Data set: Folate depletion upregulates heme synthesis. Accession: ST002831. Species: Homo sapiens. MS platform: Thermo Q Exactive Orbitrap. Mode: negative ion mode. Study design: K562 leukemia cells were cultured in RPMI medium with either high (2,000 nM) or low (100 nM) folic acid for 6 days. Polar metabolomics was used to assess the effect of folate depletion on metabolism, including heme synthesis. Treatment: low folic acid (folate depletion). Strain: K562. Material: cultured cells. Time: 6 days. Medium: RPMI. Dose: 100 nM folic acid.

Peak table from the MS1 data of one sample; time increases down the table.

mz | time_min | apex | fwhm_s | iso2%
537.103 | 8.84 | 7.5e4 | 9 | -
294.082 | 8.85 | 2.2e5 | 17 | -
338.078 | 8.87 | 5.6e5 | 9 | -
177.040 | 8.87 | 5.4e5 | 15 | -
348.057 | 8.87 | 3.6e5 | 32 | -
442.123 | 8.87 | 2.8e5 | 10 | -
88.040 | 8.87 | 2.2e5 | 17 | -
417.095 | 8.87 | 1.4e5 | 7 | -
242.979 | 8.87 | 1.1e5 | 12 | -
265.056 | 8.87 | 1.1e5 | 24 | -
129.092 | 8.87 | 8.5e4 | 17 | -
243.062 | 8.87 | 8.3e4 | 22 | -
536.100 | 8.89 | 2.6e5 | 11 | -
258.062 | 8.89 | 2.2e5 | 17 | -
269.014 | 8.89 | 1.6e5 | 14 | -
381.084 | 8.91 | 6.3e5 | 14 | -
199.025 | 8.91 | 4.6e5 | 19 | -
330.027 | 8.91 | 2.9e5 | 10 | -
207.002 | 8.91 | 2.8e5 | 15 | -
365.053 | 8.91 | 2.5e5 | 9 | -
299.020 | 8.91 | 2.2e5 | 11 | -
98.001 | 8.91 | 2.1e5 | 15 | -
411.095 | 8.91 | 1.7e5 | 11 | -
111.020 | 8.91 | 1.4e5 | 15 | -
289.020 | 8.91 | 1.3e5 | 23 | -
96.977 | 8.91 | 1.1e5 | 374 | -
156.000 | 8.91 | 1.0e5 | 9 | -
364.004 | 8.91 | 9.3e4 | 8 | -
329.031 | 8.91 | 8.1e4 | 6 | -
346.992 | 8.91 | 8.0e4 | 12 | -
329.015 | 8.91 | 8.0e4 | 13 | -
99.020 | 8.91 | 8.0e4 | 13 | -
177.092 | 8.91 | 7.6e4 | 22 | -
374.073 | 8.91 | 7.6e4 | 35 | -
393.030 | 8.93 | 4.4e5 | 9 | -
380.088 | 8.93 | 1.3e5 | 15 | -
362.036 | 8.93 | 9.6e4 | 12 | -
199.036 | 8.94 | 8.0e5 | 15 | -
169.014 | 8.94 | 6.6e5 | 17 | -
147.030 | 8.94 | 6.3e5 | 17 | -
379.069 | 8.94 | 2.7e5 | 13 | -
145.014 | 8.94 | 2.2e5 | 15 | -
166.998 | 8.94 | 1.9e5 | 17 | -
333.046 | 8.94 | 1.6e5 | 22 | -
155.046 | 8.94 | 1.6e5 | 15 | -
301.056 | 8.94 | 1.6e5 | 11 | -
243.027 | 8.94 | 1.4e5 | 11 | -
230.030 | 8.94 | 1.0e5 | 20 | -
314.052 | 8.94 | 9.9e4 | 26 | -
337.059 | 8.94 | 8.5e4 | 16 | -
339.057 | 8.94 | 7.8e4 | 26 | -
438.106 | 8.94 | 7.8e4 | 15 | -
309.046 | 8.94 | 7.8e4 | 21 | -
141.031 | 8.94 | 7.7e4 | 15 | -
351.074 | 8.96 | 7.1e5 | 24 | -
233.030 | 8.96 | 6.0e5 | 18 | -
344.043 | 8.96 | 3.9e5 | 12 | -
351.093 | 8.96 | 3.0e5 | 12 | -
373.041 | 8.96 | 1.6e5 | 15 | -
336.074 | 8.96 | 1.0e5 | 11 | -
419.067 | 8.98 | 6.2e5 | 13 | -
218.030 | 8.98 | 4.9e5 | 11 | -
157.014 | 8.98 | 4.1e5 | 24 | -
192.051 | 8.98 | 3.8e5 | 15 | -
274.057 | 8.98 | 2.1e5 | 25 | -
283.029 | 8.98 | 2.1e5 | 15 | -
245.041 | 8.98 | 2.1e5 | 12 | -
425.111 | 8.98 | 1.9e5 | 12 | -
350.076 | 8.98 | 1.8e5 | 5 | -
317.062 | 8.98 | 1.7e5 | 12 | -
307.084 | 8.98 | 1.6e5 | 7 | -
193.035 | 8.98 | 1.4e5 | 19 | -
264.072 | 8.98 | 1.4e5 | 13 | -
275.088 | 8.98 | 1.4e5 | 21 | -
316.981 | 8.98 | 1.4e5 | 16 | -
321.046 | 8.98 | 1.2e5 | 16 | -
206.067 | 8.98 | 1.2e5 | 17 | -
335.062 | 8.98 | 1.1e5 | 21 | -
163.061 | 8.98 | 1.1e5 | 13 | -
277.057 | 8.98 | 1.1e5 | 25 | -
394.104 | 8.98 | 9.6e4 | 10 | -
169.025 | 8.98 | 9.5e4 | 19 | -
238.035 | 8.98 | 9.3e4 | 16 | -
155.987 | 8.98 | 9.3e4 | 11 | -
358.078 | 8.98 | 8.2e4 | 8 | -
175.036 | 8.98 | 8.1e4 | 11 | -
349.089 | 8.98 | 8.0e4 | 15 | -
341.090 | 8.98 | 7.8e4 | 13 | -
380.101 | 8.98 | 7.5e4 | 12 | -
158.534 | 8.98 | 7.5e4 | 17 | -
395.100 | 9.00 | 4.0e5 | 12 | -
503.142 | 9.02 | 6.9e5 | 12 | 3
101.024 | 9.02 | 6.3e5 | 30 | -
343.031 | 9.02 | 5.9e5 | 22 | -
262.056 | 9.02 | 5.4e5 | 13 | -
189.040 | 9.02 | 3.0e5 | 15 | -
159.030 | 9.02 | 2.7e5 | 17 | -
321.083 | 9.02 | 2.5e5 | 13 | -
227.031 | 9.02 | 2.5e5 | 10 | -
502.145 | 9.02 | 1.8e5 | 10 | -
351.110 | 9.02 | 1.8e5 | 10 | -
246.062 | 9.02 | 1.8e5 | 15 | -
119.035 | 9.02 | 1.8e5 | 32 | -
401.056 | 9.02 | 1.7e5 | 15 | -
95.980 | 9.02 | 1.7e5 | 411 | -
237.124 | 9.02 | 1.4e5 | 41 | -
95.014 | 9.02 | 1.4e5 | 30 | -
287.041 | 9.02 | 1.1e5 | 15 | -
247.046 | 9.02 | 1.1e5 | 19 | -
511.128 | 9.02 | 1.0e5 | 12 | -
293.068 | 9.02 | 9.8e4 | 21 | -
125.024 | 9.02 | 9.5e4 | 35 | -
323.099 | 9.02 | 8.2e4 | 13 | -
388.052 | 9.02 | 8.0e4 | 17 | -
337.041 | 9.02 | 7.8e4 | 11 | -
377.063 | 9.03 | 2.8e5 | 12 | -
274.020 | 9.03 | 2.5e5 | 11 | -
287.052 | 9.03 | 2.2e5 | 14 | -
418.071 | 9.03 | 1.5e5 | 12 | -
179.056 | 9.05 | 6.3e5 | 32 | -
366.109 | 9.05 | 5.8e5 | 10 | -
161.045 | 9.05 | 4.8e5 | 15 | -
171.041 | 9.05 | 3.7e5 | 17 | -
263.040 | 9.05 | 3.4e5 | 15 | -
317.051 | 9.05 | 3.3e5 | 15 | 13
143.035 | 9.05 | 3.1e5 | 26 | -
275.053 | 9.05 | 2.8e5 | 9 | -
378.067 | 9.05 | 2.4e5 | 18 | -
241.083 | 9.05 | 2.4e5 | 14 | -
547.168 | 9.05 | 1.7e5 | 10 | -
234.062 | 9.05 | 1.7e5 | 13 | -
204.051 | 9.05 | 1.3e5 | 19 | -
417.067 | 9.05 | 1.2e5 | 13 | -
303.036 | 9.05 | 1.1e5 | 21 | -
112.004 | 9.05 | 1.1e5 | 17 | -
375.114 | 9.05 | 1.1e5 | 12 | -
115.004 | 9.05 | 1.1e5 | 15 | -
149.045 | 9.05 | 9.4e4 | 17 | -
175.025 | 9.05 | 8.5e4 | 13 | -
231.098 | 9.05 | 8.5e4 | 13 | -
361.007 | 9.05 | 8.3e4 | 11 | -
220.046 | 9.05 | 8.2e4 | 13 | -
258.025 | 9.05 | 7.9e4 | 16 | -
411.074 | 9.05 | 7.6e4 | 13 | -
386.073 | 9.07 | 1.1e5 | 14 | -
121.029 | 9.09 | 3.6e5 | 39 | -
172.025 | 9.09 | 3.1e5 | 15 | -
362.073 | 9.09 | 2.8e5 | 15 | -
290.051 | 9.09 | 2.7e5 | 16 | -
336.057 | 9.09 | 2.7e5 | 12 | -
250.056 | 9.09 | 2.6e5 | 11 | -
249.061 | 9.09 | 2.4e5 | 19 | -
248.041 | 9.09 | 2.2e5 | 14 | -
306.047 | 9.09 | 1.8e5 | 15 | -
216.051 | 9.09 | 1.7e5 | 24 | -
241.012 | 9.09 | 1.6e5 | 10 | -
396.078 | 9.09 | 1.3e5 | 15 | -
684.088 | 9.09 | 1.3e5 | 10 | -
257.041 | 9.09 | 1.3e5 | 13 | -
255.062 | 9.09 | 1.2e5 | 12 | -
174.041 | 9.09 | 1.1e5 | 17 | -
842.171 | 9.09 | 1.1e5 | 9 | -
562.037 | 9.09 | 1.1e5 | 12 | -
235.046 | 9.09 | 1.1e5 | 22 | -
351.058 | 9.09 | 1.1e5 | 13 | -
261.025 | 9.09 | 1.1e5 | 17 | -
286.057 | 9.09 | 1.1e5 | 17 | -
103.999 | 9.09 | 1.0e5 | 30 | -
319.067 | 9.09 | 1.0e5 | 12 | -
235.057 | 9.09 | 9.9e4 | 14 | -
133.014 | 9.09 | 9.9e4 | 17 | -
273.025 | 9.09 | 8.3e4 | 15 | -
239.077 | 9.09 | 8.3e4 | 12 | -
282.061 | 9.11 | 3.9e5 | 26 | -
427.126 | 9.11 | 1.6e5 | 11 | -
239.065 | 9.11 | 8.4e4 | 9 | -
383.100 | 9.12 | 7.7e5 | 7 | -
304.067 | 9.12 | 5.9e5 | 15 | -
165.019 | 9.12 | 5.7e5 | 19 | -
197.009 | 9.12 | 3.9e5 | 45 | -
218.067 | 9.12 | 2.9e5 | 11 | -
171.030 | 9.12 | 2.7e5 | 13 | -
256.046 | 9.12 | 2.7e5 | 15 | -
297.073 | 9.12 | 2.4e5 | 10 | -
382.104 | 9.12 | 2.2e5 | 6 | -
373.052 | 9.12 | 2.1e5 | 21 | -
407.094 | 9.12 | 2.1e5 | 17 | -
325.068 | 9.12 | 1.7e5 | 12 | -
144.030 | 9.12 | 1.7e5 | 24 | -
73.569 | 9.12 | 1.5e5 | 13 | -
257.030 | 9.12 | 1.5e5 | 15 | -
427.100 | 9.12 | 1.4e5 | 13 | -
276.036 | 9.12 | 1.3e5 | 18 | -
176.056 | 9.12 | 1.3e5 | 15 | -
385.146 | 9.12 | 1.2e5 | 6 | -
73.568 | 9.12 | 1.2e5 | 15 | -
301.020 | 9.12 | 1.1e5 | 13 | -
266.088 | 9.12 | 9.2e4 | 15 | -
295.067 | 9.12 | 8.6e4 | 7 | -
344.034 | 9.12 | 8.4e4 | 19 | -
231.014 | 9.12 | 7.7e4 | 10 | -
276.072 | 9.12 | 7.5e4 | 22 | -
481.164 | 9.14 | 9.6e4 | 6 | -
335.095 | 9.14 | 7.7e4 | 6 | -
217.046 | 9.16 | 7.5e5 | 11 | 10
339.074 | 9.16 | 7.5e5 | 5 | -
249.042 | 9.16 | 7.2e5 | 4 | -
86.025 | 9.16 | 5.6e5 | 6 | -
335.042 | 9.16 | 5.1e5 | 5 | -
303.082 | 9.16 | 3.4e5 | 9 | -
203.020 | 9.16 | 2.9e5 | 11 | -
494.096 | 9.16 | 2.8e5 | 4 | -
186.040 | 9.16 | 2.8e5 | 11 | -
200.020 | 9.16 | 2.5e5 | 9 | -
338.077 | 9.16 | 2.2e5 | 4 | -
830.155 | 9.16 | 1.7e5 | 9 | -
121.041 | 9.16 | 1.3e5 | 17 | -
361.069 | 9.16 | 1.3e5 | 4 | -
344.024 | 9.16 | 1.3e5 | 3 | -
341.062 | 9.16 | 1.2e5 | 11 | -
339.039 | 9.16 | 1.1e5 | 4 | -
698.081 | 9.16 | 1.1e5 | 11 | -
247.093 | 9.16 | 9.9e4 | 10 | -
349.060 | 9.16 | 9.9e4 | 10 | -
298.020 | 9.16 | 9.7e4 | 21 | -
277.038 | 9.16 | 9.6e4 | 6 | -
102.056 | 9.16 | 9.2e4 | 13 | -
240.015 | 9.16 | 9.1e4 | 5 | -
451.137 | 9.16 | 8.7e4 | 4 | -
100.040 | 9.16 | 8.6e4 | 9 | -
129.056 | 9.16 | 8.2e4 | 32 | -
364.052 | 9.20 | 6.2e5 | 13 | -
201.019 | 9.20 | 3.1e5 | 13 | -
316.067 | 9.20 | 2.9e5 | 12 | -
145.054 | 9.20 | 2.3e5 | 13 | -
808.174 | 9.20 | 1.6e5 | 9 | -
185.042 | 9.20 | 1.5e5 | 11 | -
239.019 | 9.20 | 1.5e5 | 14 | -
259.057 | 9.20 | 1.2e5 | 10 | -
145.014 | 9.20 | 1.2e5 | 51 | -
459.169 | 9.20 | 9.7e4 | 9 | -
282.025 | 9.21 | 3.5e5 | 10 | -
320.062 | 9.21 | 1.8e5 | 14 | -
329.078 | 9.21 | 8.5e4 | 11 | -
146.059 | 9.23 | 6.6e5 | 13 | -
109.041 | 9.23 | 5.9e5 | 11 | -
354.056 | 9.23 | 4.9e5 | 10 | -
76.970 | 9.23 | 3.1e5 | 540 | -
125.035 | 9.23 | 3.0e5 | 15 | -
101.072 | 9.23 | 2.6e5 | 13 | -
374.053 | 9.23 | 2.1e5 | 12 | -
168.015 | 9.23 | 1.7e5 | 13 | -
871.100 | 9.23 | 1.6e5 | 11 | -
313.100 | 9.23 | 1.5e5 | 8 | -
344.062 | 9.23 | 1.2e5 | 28 | -
312.036 | 9.23 | 9.1e4 | 23 | -
500.112 | 9.23 | 7.8e4 | 6 | -
590.079 | 9.25 | 9.7e4 | 14 | -
70.030 | 9.27 | 6.1e5 | 6 | -
214.048 | 9.27 | 4.7e5 | 13 | -
849.119 | 9.27 | 3.0e5 | 11 | -
188.020 | 9.27 | 1.3e5 | 15 | -
113.988 | 9.27 | 8.4e4 | 19 | -
410.973 | 9.29 | 1.4e5 | 12 | -
118.051 | 9.30 | 8.4e5 | 13 | -
113.012 | 9.30 | 5.1e5 | 13 | -
190.036 | 9.30 | 5.1e5 | 13 | -
185.993 | 9.30 | 3.8e5 | 15 | -
603.992 | 9.30 | 3.5e5 | 11 | 11
102.020 | 9.30 | 1.9e5 | 17 | -
541.994 | 9.30 | 1.8e5 | 9 | -
114.052 | 9.30 | 1.6e5 | 17 | -
471.105 | 9.30 | 1.5e5 | 9 | -
74.025 | 9.30 | 1.1e5 | 17 | -
323.013 | 9.30 | 1.1e5 | 12 | -
170.046 | 9.30 | 1.0e5 | 15 | -
311.019 | 9.30 | 9.1e4 | 11 | -
790.994 | 9.30 | 8.2e4 | 9 | -
597.975 | 9.32 | 2.2e5 | 11 | 6
207.986 | 9.34 | 6.9e5 | 15 | -
98.025 | 9.34 | 6.3e5 | 17 | -
333.001 | 9.34 | 4.8e5 | 11 | -
85.017 | 9.34 | 4.6e5 | 13 | -
187.001 | 9.34 | 4.4e5 | 15 | -
115.017 | 9.34 | 3.9e5 | 15 | -
581.997 | 9.34 | 3.7e5 | 10 | 14
115.999 | 9.34 | 1.5e5 | 15 | -
268.046 | 9.34 | 1.3e5 | 17 | -
140.035 | 9.34 | 1.2e5 | 21 | -
84.009 | 9.34 | 1.1e5 | 17 | -
412.032 | 9.34 | 1.1e5 | 10 | -
136.001 | 9.34 | 9.6e4 | 13 | -
263.981 | 9.34 | 9.4e4 | 5 | -
191.997 | 9.34 | 8.4e4 | 9 | -
163.996 | 9.34 | 8.4e4 | 11 | -
114.016 | 9.37 | 5.4e5 | 9 | -
245.971 | 9.37 | 3.9e5 | 13 | -
292.067 | 9.37 | 3.1e5 | 13 | -
355.042 | 9.37 | 2.9e5 | 13 | -
185.991 | 9.37 | 2.2e5 | 13 | -
186.072 | 9.37 | 2.2e5 | 15 | -
114.025 | 9.37 | 2.1e5 | 11 | -
153.028 | 9.37 | 2.0e5 | 13 | -
283.057 | 9.37 | 1.7e5 | 16 | -
185.974 | 9.37 | 1.4e5 | 9 | -
95.025 | 9.37 | 1.1e5 | 13 | -
241.962 | 9.37 | 1.1e5 | 9 | -
114.005 | 9.37 | 1.0e5 | 9 | -
329.031 | 9.37 | 7.9e4 | 9 | -
330.027 | 9.39 | 3.0e5 | 12 | -
327.036 | 9.39 | 2.9e5 | 4 | -
335.042 | 9.39 | 2.2e5 | 6 | -
537.051 | 9.39 | 8.9e4 | 9 | -
340.040 | 9.39 | 8.6e4 | 9 | -
226.035 | 9.41 | 5.8e5 | 16 | -
134.046 | 9.45 | 6.3e5 | 15 | -
515.070 | 9.45 | 6.1e5 | 9 | -
431.091 | 9.45 | 3.0e5 | 8 | 12
114.056 | 9.45 | 8.5e4 | 15 | -
135.541 | 9.48 | 2.3e5 | 13 | -
263.041 | 9.48 | 1.5e5 | 23 | -
141.019 | 9.48 | 1.2e5 | 19 | -
303.026 | 9.48 | 1.1e5 | 14 | -
306.042 | 9.48 | 8.8e4 | 13 | -
171.077 | 9.48 | 8.5e4 | 9 | -
287.040 | 9.50 | 1.6e5 | 13 | -
254.078 | 9.50 | 1.5e5 | 14 | -
637.143 | 9.50 | 9.0e4 | 11 | -
288.066 | 9.52 | 4.8e5 | 13 | -
129.541 | 9.52 | 2.4e5 | 13 | -
328.046 | 9.52 | 2.1e5 | 10 | -
76.521 | 9.52 | 2.0e5 | 15 | -
185.009 | 9.52 | 1.9e5 | 15 | -
143.046 | 9.52 | 1.7e5 | 13 | -
177.034 | 9.52 | 1.6e5 | 15 | -
163.025 | 9.52 | 1.6e5 | 13 | -
127.004 | 9.52 | 1.4e5 | 71 | -
189.040 | 9.52 | 1.3e5 | 13 | -
367.990 | 9.52 | 1.3e5 | 12 | -
185.057 | 9.52 | 1.2e5 | 15 | -
153.532 | 9.52 | 1.2e5 | 13 | -
215.056 | 9.52 | 1.1e5 | 13 | -
228.099 | 9.52 | 1.1e5 | 10 | -
197.057 | 9.52 | 1.1e5 | 11 | -
233.030 | 9.52 | 1.0e5 | 18 | -
651.111 | 9.52 | 9.2e4 | 12 | 25
87.045 | 9.52 | 8.9e4 | 19 | -
141.067 | 9.52 | 8.6e4 | 11 | -
210.088 | 9.52 | 8.3e4 | 11 | -
157.014 | 9.55 | 8.0e5 | 15 | -
306.091 | 9.55 | 4.2e5 | 12 | -
237.545 | 9.55 | 3.9e5 | 11 | -
249.042 | 9.55 | 2.8e5 | 5 | -
327.035 | 9.55 | 2.8e5 | 5 | -
169.014 | 9.55 | 2.4e5 | 17 | -
344.023 | 9.55 | 2.3e5 | 11 | -
306.053 | 9.55 | 2.3e5 | 13 | -
350.040 | 9.55 | 2.2e5 | 4 | -
657.126 | 9.55 | 2.0e5 | 10 | -
153.067 | 9.55 | 1.7e5 | 13 | -
179.046 | 9.55 | 1.7e5 | 11 | -
239.003 | 9.55 | 1.5e5 | 9 | -
306.047 | 9.55 | 1.5e5 | 9 | -
385.041 | 9.55 | 1.4e5 | 6 | -
346.055 | 9.55 | 1.1e5 | 7 | -
297.025 | 9.55 | 8.3e4 | 15 | -
172.958 | 9.55 | 8.2e4 | 15 | -
227.031 | 9.55 | 8.1e4 | 10 | -
160.007 | 9.55 | 7.6e4 | 13 | -
306.062 | 9.57 | 4.4e5 | 10 | -
104.035 | 9.59 | 3.8e5 | 6 | -
219.051 | 9.59 | 1.9e5 | 13 | -
314.051 | 9.59 | 1.6e5 | 8 | -
289.056 | 9.59 | 1.6e5 | 11 | -
231.014 | 9.59 | 1.5e5 | 10 | -
213.040 | 9.59 | 1.3e5 | 24 | -
213.004 | 9.59 | 1.2e5 | 15 | -
289.068 | 9.59 | 1.2e5 | 20 | -
475.048 | 9.59 | 1.1e5 | 9 | -
480.104 | 9.59 | 9.8e4 | 9 | -
259.045 | 9.59 | 9.0e4 | 10 | -
382.101 | 9.59 | 8.4e4 | 10 | -
100.040 | 9.59 | 8.1e4 | 21 | -
173.020 | 9.62 | 6.5e5 | 15 | -
110.985 | 9.62 | 5.2e5 | 13 | -
323.079 | 9.62 | 5.0e5 | 4 | -
370.042 | 9.62 | 4.3e5 | 14 | -
258.025 | 9.62 | 2.8e5 | 13 | -
347.043 | 9.62 | 2.6e5 | 14 | -
302.052 | 9.62 | 2.5e5 | 13 | -
193.035 | 9.62 | 2.1e5 | 21 | -
183.030 | 9.62 | 2.0e5 | 15 | -
230.030 | 9.62 | 1.6e5 | 14 | -
144.030 | 9.62 | 1.5e5 | 17 | -
352.069 | 9.62 | 1.4e5 | 5 | -
285.049 | 9.62 | 1.3e5 | 10 | -
270.025 | 9.62 | 1.3e5 | 9 | -
158.009 | 9.62 | 1.3e5 | 9 | -
265.056 | 9.62 | 1.2e5 | 11 | -
423.030 | 9.62 | 1.1e5 | 9 | -
